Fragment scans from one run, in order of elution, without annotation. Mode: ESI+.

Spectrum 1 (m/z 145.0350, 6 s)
(56.9652 4) (84.9597 100) (97.0076 4) (102.9702 30) (120.9807 22) (121.9660 21) (122.0191 62)

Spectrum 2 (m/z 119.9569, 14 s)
(59.9409 20) (78.9307 26) (84.9597 30) (88.0042 75) (96.9411 18) (97.0088 100) (98.0071 19) (101.0250 17) (102.0219 45) (115.9639 20)

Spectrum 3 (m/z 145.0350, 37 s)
(56.9652 4) (62.9294 4) (84.9597 100) (97.0075 7) (102.9702 32) (120.9807 23) (121.9660 24) (122.0191 72)

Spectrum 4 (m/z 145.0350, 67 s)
(56.9652 4) (84.9597 100) (97.0076 7) (102.9702 32) (120.9807 22) (121.9661 16) (122.0191 65)

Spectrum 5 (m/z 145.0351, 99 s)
(56.9652 5) (84.9597 100) (97.0075 6) (102.9702 30) (120.9807 21) (121.9660 15) (122.0191 68)

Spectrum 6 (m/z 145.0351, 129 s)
(56.9652 5) (84.9597 100) (97.0076 6) (102.9702 31) (120.9808 21) (121.9660 18) (122.0192 68)

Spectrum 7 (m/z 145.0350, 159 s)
(84.9597 100) (97.0075 6) (102.9702 33) (120.9808 22) (121.9661 15) (122.0191 66)

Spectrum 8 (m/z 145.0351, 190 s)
(56.9652 4) (62.9294 6) (84.9597 100) (97.0075 8) (102.9702 32) (120.9807 21) (121.9660 32) (122.0191 89)

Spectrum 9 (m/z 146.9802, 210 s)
(64.9276 19) (84.9597 10) (88.9526 16) (97.0075 25) (106.9630 7) (122.0193 13) (123.9643 100) (124.0149 54) (142.0255 9) (146.9810 7)

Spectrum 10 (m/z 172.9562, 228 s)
(90.9032 15) (99.0032 10) (122.0192 58) (125.9610 11) (130.9664 15) (131.9297 10) (132.0034 17) (148.9770 41) (149.9404 38) (150.0141 100)

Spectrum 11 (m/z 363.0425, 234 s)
(84.9597 6) (180.0445 8) (198.0552 5) (208.0392 23) (226.0498 15) (317.0357 9) (335.0477 34) (353.0589 100) (354.0625 8) (363.0434 54)

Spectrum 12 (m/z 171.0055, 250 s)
(90.9033 10) (99.0032 12) (107.9505 7) (122.0192 63) (125.9610 8) (130.9667 11) (132.0036 19) (148.9770 31) (149.9405 22) (150.0141 100)

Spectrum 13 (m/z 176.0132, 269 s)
(55.9348 24) (88.9684 16) (97.0075 18) (106.9918 22) (125.0024 100) (125.9611 20) (128.9507 75) (135.9451 28) (146.9612 77) (153.9559 35)

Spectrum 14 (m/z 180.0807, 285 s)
(56.9653 100) (97.9913 30) (111.9684 18) (116.0019 39) (116.9722 6) (129.9791 11) (134.0126 10) (157.9927 5) (180.0809 46)

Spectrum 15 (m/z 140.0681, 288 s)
(56.9652 97) (74.0966 65) (97.9915 5) (114.0890 6) (116.0019 5) (116.9659 15) (116.9721 13) (140.0682 100)

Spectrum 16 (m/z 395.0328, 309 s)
(349.0285 5) (367.0387 51) (370.0269 11) (385.0487 100) (386.0516 14) (395.0312 5)

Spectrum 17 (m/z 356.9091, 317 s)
(90.9766 100) (91.9259 7) (220.9357 49) (288.9216 10) (305.8597 12) (333.8492 13)

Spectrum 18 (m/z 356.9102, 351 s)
(80.9482 10) (90.9766 100) (201.2292 6) (220.9347 42) (287.8839 7) (333.8513 29)

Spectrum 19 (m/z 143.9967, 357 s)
(56.9652 14) (62.9294 5) (70.0128 11) (79.0180 100) (84.9598 22) (88.0232 85) (97.0284 5) (102.9702 7) (121.9661 29) (122.0192 12)

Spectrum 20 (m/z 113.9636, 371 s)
(71.0294 100) (72.9374 14) (80.0345 34) (90.0007 6) (90.9477 7) (91.0010 8) (99.0061 5) (100.0242 4)

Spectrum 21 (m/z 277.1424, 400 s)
(55.0547 13) (55.9348 9) (117.9974 10) (149.0233 100) (183.9123 9) (201.9202 7) (203.9387 10) (213.9226 75) (231.9332 22) (236.9389 15)

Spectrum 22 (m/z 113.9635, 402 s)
(71.0293 100) (72.9373 7) (80.0345 34) (90.0005 5) (90.9475 6) (91.0009 9) (99.0060 6) (100.0058 5)

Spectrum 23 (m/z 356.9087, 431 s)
(90.9766 100) (220.9356 42) (287.8851 19) (288.9221 21) (333.8508 18)

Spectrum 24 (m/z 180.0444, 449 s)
(56.9652 100) (97.9913 34) (111.9684 9) (116.0018 34) (116.9718 59) (128.9507 8) (129.9785 8) (134.0121 8) (139.9878 22) (146.9617 9)

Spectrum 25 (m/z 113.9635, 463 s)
(71.0293 100) (80.0345 36) (90.0006 11) (91.0007 9) (99.0058 10) (100.0058 6) (100.0241 6)

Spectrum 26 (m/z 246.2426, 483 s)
(124.0870 83) (128.9510 27) (132.9829 5) (146.9612 27) (176.9715 76) (194.9825 36) (204.9675 11) (228.2334 6) (246.2426 100)

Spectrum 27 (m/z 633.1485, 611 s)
(73.0472 6) (91.0576 40) (93.0541 7) (302.0573 6) (357.0678 22) (358.0679 17) (359.0663 21) (374.0957 6) (375.0964 6) (633.1505 100)

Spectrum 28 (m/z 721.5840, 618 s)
(56.0306 5) (89.9496 7) (97.0887 6) (538.9795 9) (628.7354 10) (660.5942 9) (721.5822 100)

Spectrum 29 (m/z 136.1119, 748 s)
(108.0807 11) (136.1120 100)

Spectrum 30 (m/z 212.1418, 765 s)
(89.0599 2) (91.0541 3) (102.1280 2) (119.0606 2) (158.0148 2) (212.1431 100)

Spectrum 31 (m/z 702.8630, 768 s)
(90.9765 48) (158.9639 51) (226.9514 100) (294.9361 6) (362.9258 18)

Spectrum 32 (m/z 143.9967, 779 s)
(56.9652 13) (70.0127 12) (79.0180 100) (84.9597 7) (88.0231 60) (121.9660 15)

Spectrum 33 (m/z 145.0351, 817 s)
(84.9597 100) (97.0075 5) (102.9702 30) (120.9807 22) (121.9660 10) (122.0191 53)

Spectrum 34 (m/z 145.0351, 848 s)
(56.9652 4) (62.9295 5) (84.9597 100) (97.0075 5) (102.9702 34) (120.9807 24) (121.9661 32) (122.0192 72)

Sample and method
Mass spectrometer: Q Exactive
Run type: blank
Method: Luna 1.6 um C18 Polar
Study: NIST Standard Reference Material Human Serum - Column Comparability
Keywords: GNPS, NIST, Serum, Chromatography
Accession: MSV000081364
